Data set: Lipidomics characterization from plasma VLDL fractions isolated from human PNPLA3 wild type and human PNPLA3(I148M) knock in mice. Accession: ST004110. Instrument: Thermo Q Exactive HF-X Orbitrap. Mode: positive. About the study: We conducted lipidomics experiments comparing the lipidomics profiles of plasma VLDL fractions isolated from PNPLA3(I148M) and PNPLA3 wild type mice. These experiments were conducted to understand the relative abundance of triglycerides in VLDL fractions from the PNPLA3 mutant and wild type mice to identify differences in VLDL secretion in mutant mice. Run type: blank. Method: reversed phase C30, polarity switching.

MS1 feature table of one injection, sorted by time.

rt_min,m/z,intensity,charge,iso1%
9.32,210.1342,6.5e4,-,-
9.33,520.3331,7.8e4,-,-
9.33,291.1563,7.1e4,-,-
9.33,261.2423,7.0e4,-,-
9.33,337.1609,6.8e4,-,-
9.34,740.5786,8.8e4,-,-
9.34,437.1932,7.5e4,-,-
9.34,245.1608,6.9e4,-,-
9.34,331.2090,6.9e4,-,-
9.36,278.1602,6.8e4,-,-
9.36,246.1204,6.5e4,-,-
9.36,362.9262,6.5e4,-,-
9.39,335.9782,8.0e4,-,-
9.39,224.8771,7.0e4,-,-
9.39,307.1880,7.0e4,-,-
9.43,447.3450,1.4e5,-,-
9.43,285.2980,7.3e4,-,-
9.43,266.2226,6.9e4,-,-
9.43,286.2375,6.7e4,-,-
9.45,685.6235,9.0e4,-,-
9.46,327.2016,9.5e4,-,-
9.46,222.1124,7.1e4,-,-
9.46,295.1512,7.1e4,-,-
9.46,416.2140,6.8e4,-,-
9.46,717.5554,6.6e4,-,-
9.46,281.2335,6.5e4,-,-
9.48,309.1672,1.1e5,-,-
9.48,211.1440,9.0e4,-,-
9.48,448.3998,8.3e4,-,-
9.48,567.4922,8.1e4,-,-
9.48,221.1013,7.8e4,-,-
9.48,321.2036,7.8e4,-,-
9.49,306.0313,8.4e4,-,-
9.49,259.2057,8.2e4,-,-
9.49,235.1185,7.5e4,-,-
9.49,337.1983,7.2e4,-,-
9.51,201.1234,9.6e4,-,-
9.51,398.3628,7.1e4,-,-
9.51,256.0869,7.0e4,-,-
9.51,210.1343,6.8e4,-,-
9.51,355.3682,6.6e4,-,-
9.55,223.0700,9.1e4,-,-
9.55,313.2349,7.3e4,-,-
9.55,265.1271,7.2e4,-,-
9.55,203.1333,6.6e4,-,-
9.55,222.1713,6.5e4,-,-
9.57,204.1343,1.0e5,-,-
9.57,353.3244,8.2e4,-,-
9.58,335.2553,8.3e4,-,-
9.58,725.6881,8.1e4,-,-
9.60,512.5040,1.7e5,-,-
9.60,226.0121,8.7e4,-,-
9.60,263.1494,7.6e4,-,-
9.60,320.0357,6.9e4,-,-
9.60,346.0557,6.4e4,-,-
9.61,210.0857,6.8e4,-,-
9.63,487.3607,1.1e5,-,-
9.63,365.1924,8.5e4,-,-
9.63,327.2015,8.3e4,-,-
9.63,626.2157,7.7e4,-,-
9.63,684.2034,7.4e4,-,-
9.63,319.0335,6.4e4,-,-
9.64,295.2127,8.8e4,-,-
9.64,339.0514,7.1e4,-,-
9.65,261.2422,7.0e4,-,-
9.65,510.4023,7.0e4,-,-
9.65,349.2346,6.4e4,-,-
9.67,238.1659,7.2e4,-,-
9.67,337.1981,6.9e4,-,-
9.68,341.2298,7.4e4,-,-
9.68,210.1343,6.6e4,-,-
9.70,264.1810,7.3e4,-,-
9.70,286.2375,7.2e4,-,-
9.71,265.0907,9.5e4,-,-
9.71,246.1203,7.7e4,-,-
9.73,364.3052,1.0e5,-,-
9.73,432.2381,9.6e4,-,-
9.73,271.1764,9.5e4,-,-
9.73,245.1608,9.1e4,-,-
9.73,265.1773,8.9e4,-,-
9.73,312.1654,6.9e4,-,-
9.74,248.1866,6.5e4,-,-
9.74,321.2397,6.4e4,-,-
9.76,322.2527,1.4e5,-,-
9.76,226.0121,1.3e5,-,-
9.76,546.2855,7.5e4,-,-
9.76,331.2089,7.4e4,-,-
9.76,324.2018,7.0e4,-,-
9.77,217.1545,6.6e4,-,-
9.79,407.3348,8.9e4,-,-
9.79,746.6755,8.7e4,-,-
9.79,333.1524,8.7e4,-,-
9.79,540.4107,8.6e4,-,-
9.80,291.2721,9.3e4,-,-
9.80,230.1394,7.1e4,-,-
9.82,466.3751,6.6e4,-,-
9.83,266.2226,8.4e4,-,-
9.83,717.5555,7.7e4,-,-
9.83,419.3150,7.4e4,-,-
9.83,239.0801,7.4e4,-,-
9.83,337.1605,6.9e4,-,-
9.85,546.4883,1.1e5,-,-
9.85,305.1571,1.0e5,-,-
9.85,282.1919,8.2e4,-,-
9.85,261.1960,6.9e4,-,-
9.85,510.4022,6.8e4,-,-
9.86,339.0514,8.8e4,-,-
9.86,368.3158,8.1e4,-,-
9.88,240.1705,8.9e4,-,-
9.88,253.1774,8.8e4,-,-
9.88,241.1546,7.7e4,-,-
9.88,216.1595,7.1e4,-,-
9.89,278.1601,7.6e4,-,-
9.89,353.3243,7.4e4,-,-
9.89,225.1603,7.1e4,-,-
9.91,333.2397,1.0e5,-,-
9.91,256.0868,9.5e4,-,-
9.92,353.2295,8.2e4,-,-
9.92,246.1203,7.6e4,-,-
9.92,214.1186,6.6e4,-,-
9.94,364.3053,1.0e5,-,-
9.94,229.1912,7.0e4,-,-
9.94,321.1665,6.5e4,-,-
9.96,291.2535,9.9e4,-,-
9.96,269.2101,7.6e4,-,-
9.99,345.0471,8.0e4,-,-
9.99,275.1464,7.2e4,-,-
9.99,341.2298,7.1e4,-,-
9.99,219.0859,7.1e4,-,-
10.01,381.3402,9.6e4,-,-
10.01,235.1184,8.4e4,-,-
10.01,201.1234,7.6e4,-,-
10.01,308.2794,6.4e4,-,-
10.02,266.2227,8.4e4,-,-
10.02,321.2036,8.3e4,-,-
10.02,349.2346,7.5e4,-,-
10.04,413.3235,9.2e4,-,-
10.04,370.3316,8.2e4,-,-
10.04,224.8759,8.1e4,-,-
10.04,240.1809,7.2e4,-,-
10.04,440.3850,6.8e4,-,-
10.04,266.1606,6.6e4,-,-
10.05,226.0991,1.2e5,-,-
10.05,378.3210,9.2e4,-,-
10.05,271.1690,8.5e4,-,-
10.05,339.3734,7.7e4,-,-
10.05,211.1692,7.6e4,-,-
10.05,292.0143,7.2e4,-,-
10.05,327.3005,6.7e4,-,-
10.07,250.1296,8.3e4,-,-
10.07,321.2398,8.1e4,-,-
10.07,567.4920,8.1e4,-,-
10.07,295.1513,7.9e4,-,-
10.07,221.1013,7.9e4,-,-
10.07,684.2032,7.0e4,-,-
10.08,331.2091,8.1e4,-,-
10.08,278.1602,6.8e4,-,-
10.08,368.3158,6.4e4,-,-
10.10,211.1440,8.3e4,-,-
10.11,392.3368,8.5e4,-,-
10.13,242.1610,9.3e4,-,-
10.13,217.1195,7.2e4,-,-
10.14,271.1764,1.0e5,-,-
10.14,255.0750,8.6e4,-,-
10.14,319.0336,8.4e4,-,-
10.16,293.1967,8.2e4,-,-
10.16,212.1757,7.8e4,-,-
10.16,291.2723,7.1e4,-,-
10.16,227.2117,7.1e4,-,-
10.17,229.1911,7.6e4,-,-
10.17,341.1569,6.8e4,-,-
10.19,271.1878,9.0e4,-,-
10.19,227.1391,7.6e4,-,-
10.19,363.1542,7.3e4,-,-
10.22,223.0700,8.3e4,-,-
10.22,230.1395,6.9e4,-,-
10.23,218.2115,7.4e4,-,-
10.23,226.1377,6.4e4,-,-
10.25,639.5827,2.0e5,1,42
10.25,675.6235,1.8e5,-,-
10.25,695.5491,1.0e5,-,-
10.25,215.1390,8.1e4,-,-
10.26,381.3404,1.1e5,-,-
10.26,760.6674,9.9e4,-,-
10.26,424.8968,9.6e4,-,-
10.26,307.1880,9.2e4,-,-
10.26,337.1605,7.7e4,-,-
10.27,226.0121,7.1e4,-,-
10.27,264.1810,7.1e4,-,-
10.29,528.4990,9.6e4,-,-
10.29,230.1751,8.5e4,-,-
10.29,758.2219,7.1e4,-,-
10.30,746.6575,1.9e5,-,-
10.30,246.1204,7.9e4,-,-
10.30,256.2270,6.9e4,-,-
10.30,353.9360,6.6e4,-,-
10.30,286.2376,6.6e4,-,-
10.32,216.1594,6.8e4,-,-
10.32,285.1920,6.6e4,-,-
10.33,432.2381,9.0e4,-,-
10.35,269.2101,7.4e4,-,-
10.35,308.2794,7.0e4,-,-
10.36,327.2016,9.3e4,-,-
10.36,211.1692,7.8e4,-,-
10.36,235.1184,7.6e4,-,-
10.38,258.2790,9.3e4,-,-
10.38,265.1272,8.0e4,-,-
10.38,239.0801,7.9e4,-,-
10.38,256.0870,7.9e4,-,-
10.39,385.2925,1.1e5,-,-
10.39,219.1240,9.2e4,-,-
10.39,546.2853,8.5e4,-,-
10.39,207.1493,8.0e4,-,-
10.39,381.1495,6.8e4,-,-
10.41,211.1440,9.5e4,-,-
10.41,221.1535,8.5e4,-,-
10.41,321.1664,6.8e4,-,-
10.42,306.0312,8.3e4,-,-
10.44,229.1912,8.6e4,-,-
10.44,221.1014,7.7e4,-,-
10.44,267.1438,7.3e4,-,-
10.45,250.1295,7.5e4,-,-
10.47,280.0966,7.4e4,-,-
10.47,261.1960,6.5e4,-,-
10.48,370.3316,7.9e4,-,-
10.48,240.1809,6.6e4,-,-
10.50,409.3719,9.3e4,-,-
10.50,640.5866,8.7e4,-,-
10.50,480.5506,8.5e4,-,-
10.50,353.9361,8.3e4,-,-
10.50,216.1595,8.0e4,-,-
10.50,345.0472,7.7e4,-,-
10.50,227.2117,7.2e4,-,-
10.51,378.3207,1.1e5,-,-
10.51,716.6367,8.5e4,-,-
10.51,324.2020,7.5e4,-,-
10.51,256.0869,7.4e4,-,-
10.51,238.1913,6.8e4,-,-
10.53,264.1811,7.5e4,-,-
10.53,292.0142,7.1e4,-,-
10.54,531.4083,1.2e5,-,-
10.54,695.5491,8.1e4,-,-
10.54,282.1175,6.9e4,-,-
10.54,296.2072,6.6e4,-,-
10.55,340.3322,8.9e4,-,-
10.55,354.2849,7.3e4,-,-
10.55,285.2981,6.6e4,-,-
10.57,272.1855,7.4e4,-,-
10.58,294.2277,1.1e5,-,-
10.58,218.2115,8.5e4,-,-
10.58,684.2032,7.7e4,-,-
10.60,327.3004,6.9e4,-,-
10.61,760.6676,9.5e4,-,-
10.63,215.1389,8.5e4,-,-
10.63,224.8762,7.9e4,-,-
10.63,280.0967,7.8e4,-,-
10.63,217.1197,7.3e4,-,-
10.64,730.6525,8.9e4,-,-
10.64,353.2297,8.5e4,-,-
10.64,320.0357,7.0e4,-,-
10.64,296.1706,6.8e4,-,-
10.66,293.1721,1.2e5,-,-
10.66,266.2226,8.9e4,-,-
10.66,725.6880,8.6e4,-,-
10.66,267.1439,7.7e4,-,-
10.66,419.3151,7.0e4,-,-
10.66,273.1558,7.0e4,-,-
10.67,278.1601,7.4e4,-,-
10.69,226.0120,8.9e4,-,-
10.69,311.2189,7.4e4,-,-
10.69,368.3158,6.7e4,-,-
10.70,239.0801,8.6e4,-,-
10.70,520.3333,7.8e4,-,-
10.70,308.2793,7.0e4,-,-
10.70,319.0336,6.7e4,-,-
10.72,265.1271,8.7e4,-,-
10.72,214.1186,8.5e4,-,-
10.72,210.0984,7.8e4,-,-
10.72,279.1443,6.6e4,-,-
10.73,295.2242,1.3e5,-,-
10.73,256.0869,9.1e4,-,-
10.73,281.1598,8.9e4,-,-
10.73,216.1595,7.8e4,-,-
10.73,546.2854,7.6e4,-,-
10.75,212.1757,8.7e4,-,-
10.75,333.1526,8.6e4,-,-
10.75,319.2242,7.8e4,-,-
10.75,466.3749,7.5e4,-,-
10.76,771.6727,9.8e4,-,-
10.76,339.0515,8.5e4,-,-
10.78,341.1570,8.0e4,-,-
10.78,684.2037,7.2e4,-,-
10.79,706.5943,1.7e5,-,-
10.79,345.0472,8.0e4,-,-
10.79,407.3349,7.8e4,-,-
10.79,331.2090,7.2e4,-,-
10.79,217.1198,7.2e4,-,-
10.81,370.3316,7.1e4,-,-
10.81,250.1295,7.1e4,-,-
10.82,271.1878,1.0e5,-,-
10.82,392.3367,7.8e4,-,-
10.83,291.2535,9.9e4,-,-
10.83,312.1654,8.5e4,-,-
10.83,225.1962,8.5e4,-,-
10.83,372.2801,7.0e4,-,-
10.85,230.1752,7.8e4,-,-
10.85,240.1811,7.6e4,-,-
10.85,577.5673,7.1e4,-,-
10.86,321.1668,6.4e4,-,-
10.88,219.0858,8.6e4,-,-
10.88,327.2016,8.4e4,-,-
10.88,263.1495,8.1e4,-,-
10.89,226.1676,7.1e4,-,-
10.91,663.6404,1.5e5,-,-
10.91,215.1390,7.7e4,-,-
10.91,305.1573,7.1e4,-,-
10.92,211.1441,9.5e4,-,-
10.92,278.1603,9.3e4,-,-
10.92,262.2376,9.2e4,-,-
10.92,263.1865,9.1e4,-,-
10.92,245.1609,8.2e4,-,-
10.92,296.1709,7.3e4,-,-
10.92,306.0313,6.4e4,-,-
10.94,229.1912,8.4e4,-,-
10.94,313.9961,8.2e4,-,-
10.94,381.1495,8.1e4,-,-
10.94,339.0514,6.9e4,-,-
10.95,241.1547,7.5e4,-,-
10.95,218.2115,7.1e4,-,-
10.95,261.2424,7.0e4,-,-
10.97,664.6439,7.8e4,-,-
10.97,210.0853,7.7e4,-,-
10.97,666.6018,7.4e4,-,-
10.97,413.3236,7.1e4,-,-
10.98,343.2243,1.0e5,-,-
10.98,277.2020,9.4e4,-,-
11.00,230.1394,8.4e4,-,-
11.00,212.1757,8.4e4,-,-
11.00,320.0357,7.9e4,-,-
11.00,233.1394,6.5e4,-,-
11.01,249.1462,9.3e4,-,-
11.01,353.1932,9.3e4,-,-
11.01,363.1543,7.2e4,-,-
11.03,264.1810,9.7e4,-,-
11.03,204.1343,9.0e4,-,-
11.03,269.2102,8.0e4,-,-
11.03,222.1714,7.7e4,-,-
11.03,265.1272,6.7e4,-,-
11.04,321.2641,8.4e4,-,-
11.04,286.2376,8.3e4,-,-
11.04,281.2335,7.2e4,-,-
11.04,275.1464,7.0e4,-,-
11.09,540.4108,8.0e4,-,-
11.09,246.1204,7.9e4,-,-
11.09,354.2852,7.7e4,-,-
11.09,272.1855,7.2e4,-,-
11.09,295.1513,6.4e4,-,-
11.10,924.2710,1.9e5,1,81
11.10,271.1765,1.0e5,-,-
11.12,321.2037,8.9e4,-,-
11.12,520.3331,8.2e4,-,-
11.12,296.2071,7.4e4,-,-
11.14,356.9092,1.5e5,-,-
11.14,293.1968,8.6e4,-,-
11.14,370.3317,8.4e4,-,-
11.14,351.2143,8.3e4,-,-
11.14,266.2226,7.8e4,-,-
11.14,256.1541,7.5e4,-,-
11.16,215.1390,7.0e4,-,-
11.16,325.2350,6.8e4,-,-
11.16,355.2454,6.8e4,-,-
11.17,240.1899,1.1e5,-,-
11.17,333.1525,8.0e4,-,-
11.19,339.1392,1.5e5,-,-
11.19,295.2491,1.1e5,-,-
11.19,287.1827,1.1e5,-,-
11.19,546.2857,9.5e4,-,-
11.19,409.3718,8.9e4,-,-
11.19,730.6543,8.1e4,-,-
11.19,550.5391,8.0e4,-,-
11.19,225.1961,7.4e4,-,-
11.19,248.1868,7.1e4,-,-
11.19,339.3734,6.9e4,-,-
11.20,331.2089,9.9e4,-,-
11.20,432.2380,9.0e4,-,-
11.22,209.1649,1.3e5,-,-
11.22,223.0700,9.2e4,-,-
11.22,263.1865,8.8e4,-,-
11.22,365.1925,7.5e4,-,-
11.22,540.4107,7.3e4,-,-
11.22,215.1617,7.2e4,-,-
11.22,279.1929,6.5e4,-,-
11.23,238.1660,9.0e4,-,-
11.23,262.2377,8.6e4,-,-
11.23,296.2071,8.3e4,-,-
11.23,306.0313,7.6e4,-,-
11.23,286.2377,7.6e4,-,-
11.25,378.3210,1.1e5,-,-
11.25,265.1774,8.8e4,-,-
11.25,321.2398,8.1e4,-,-
